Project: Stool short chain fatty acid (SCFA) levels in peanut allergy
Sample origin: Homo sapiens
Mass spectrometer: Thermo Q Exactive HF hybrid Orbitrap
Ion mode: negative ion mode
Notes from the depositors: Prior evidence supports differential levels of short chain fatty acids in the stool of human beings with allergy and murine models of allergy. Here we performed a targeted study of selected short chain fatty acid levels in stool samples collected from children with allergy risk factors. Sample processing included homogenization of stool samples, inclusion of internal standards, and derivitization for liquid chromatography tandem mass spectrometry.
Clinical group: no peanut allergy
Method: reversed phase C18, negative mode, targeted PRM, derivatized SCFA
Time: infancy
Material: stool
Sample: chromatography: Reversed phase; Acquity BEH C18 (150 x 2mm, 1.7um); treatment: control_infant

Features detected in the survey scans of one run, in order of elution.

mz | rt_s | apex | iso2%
227.564 | 484 | 1.1e4 | -
325.032 | 485 | 2.7e4 | -
361.998 | 485 | 1.9e4 | -
196.946 | 485 | 1.9e4 | -
362.876 | 485 | 1.8e4 | -
301.123 | 485 | 1.8e4 | -
232.763 | 485 | 1.7e4 | -
222.688 | 485 | 1.5e4 | -
246.886 | 485 | 1.5e4 | -
362.941 | 485 | 1.4e4 | -
313.112 | 485 | 2.6e4 | -
436.022 | 485 | 2.6e4 | -
260.078 | 485 | 2.4e4 | -
264.078 | 485 | 2.3e4 | -
395.020 | 485 | 2.1e4 | -
366.035 | 485 | 1.9e4 | -
420.012 | 485 | 1.6e4 | -
335.033 | 485 | 1.6e4 | -
361.082 | 485 | 1.4e4 | -
464.879 | 485 | 1.3e4 | -
400.014 | 486 | 2.5e4 | -
338.094 | 486 | 2.4e4 | -
357.186 | 486 | 2.1e4 | -
324.999 | 486 | 2.1e4 | -
209.112 | 486 | 2.1e4 | -
300.932 | 486 | 2.1e4 | -
349.972 | 486 | 1.7e4 | -
427.988 | 486 | 2.1e4 | -
150.982 | 486 | 1.5e4 | -
152.046 | 486 | 1.5e4 | -
222.911 | 486 | 1.2e4 | -
319.000 | 486 | 1.1e4 | -
334.912 | 486 | 1.0e4 | -
178.815 | 487 | 1.5e4 | -
258.065 | 487 | 2.0e4 | -
368.890 | 487 | 1.6e4 | -
171.065 | 487 | 1.4e4 | -
216.937 | 487 | 8.0e3 | -
200.919 | 487 | 1.0e4 | -
437.849 | 487 | 6.3e3 | -
309.880 | 488 | 9.4e3 | -
293.885 | 488 | 8.6e3 | -
154.918 | 488 | 8.5e3 | -
255.922 | 488 | 7.9e3 | -
180.041 | 488 | 6.2e3 | -
153.932 | 488 | 9.3e3 | -
433.872 | 488 | 7.8e3 | -
201.932 | 488 | 7.2e3 | -
436.877 | 488 | 6.9e3 | -
162.019 | 488 | 6.3e3 | -
196.946 | 488 | 1.8e4 | -
311.096 | 488 | 1.4e4 | -
420.842 | 488 | 1.3e4 | -
307.891 | 488 | 1.3e4 | -
361.872 | 488 | 1.2e4 | -
217.865 | 488 | 1.0e4 | -
227.092 | 488 | 1.0e4 | -
248.900 | 488 | 8.9e3 | -
282.950 | 488 | 8.9e3 | -
291.884 | 488 | 8.4e3 | -
223.902 | 488 | 7.2e3 | -
369.906 | 488 | 7.0e3 | -
323.909 | 488 | 6.5e3 | -
283.947 | 488 | 4.5e3 | -
180.930 | 488 | 4.3e3 | -
234.911 | 488 | 1.1e4 | -
252.013 | 488 | 1.0e4 | -
170.985 | 488 | 8.9e3 | -
207.836 | 488 | 8.1e3 | -
189.921 | 488 | 7.7e3 | -
370.887 | 488 | 7.6e3 | -
205.839 | 488 | 7.1e3 | -
163.897 | 488 | 5.8e3 | -
221.903 | 488 | 5.8e3 | -
321.943 | 488 | 5.7e3 | -
316.887 | 488 | 3.9e3 | -
245.160 | 489 | 1.1e4 | -
301.918 | 489 | 1.1e4 | -
232.931 | 489 | 1.0e4 | -
265.851 | 489 | 8.8e3 | -
196.976 | 489 | 7.5e3 | -
292.909 | 489 | 7.0e3 | -
163.940 | 489 | 6.3e3 | -
267.848 | 489 | 6.0e3 | -
318.875 | 489 | 5.9e3 | -
188.907 | 489 | 5.2e3 | -
209.919 | 489 | 4.8e3 | -
180.923 | 489 | 4.6e3 | -
166.014 | 489 | 4.3e3 | -
241.882 | 489 | 1.1e4 | -
265.031 | 489 | 5.7e3 | -
202.918 | 489 | 5.1e3 | -
241.892 | 489 | 1.1e4 | -
182.899 | 489 | 8.6e3 | -
154.990 | 489 | 5.4e3 | -
254.905 | 489 | 4.5e3 | -
444.891 | 489 | 4.5e3 | -
154.898 | 489 | 4.2e3 | -
343.126 | 489 | 1.7e4 | -
309.857 | 489 | 8.6e3 | -
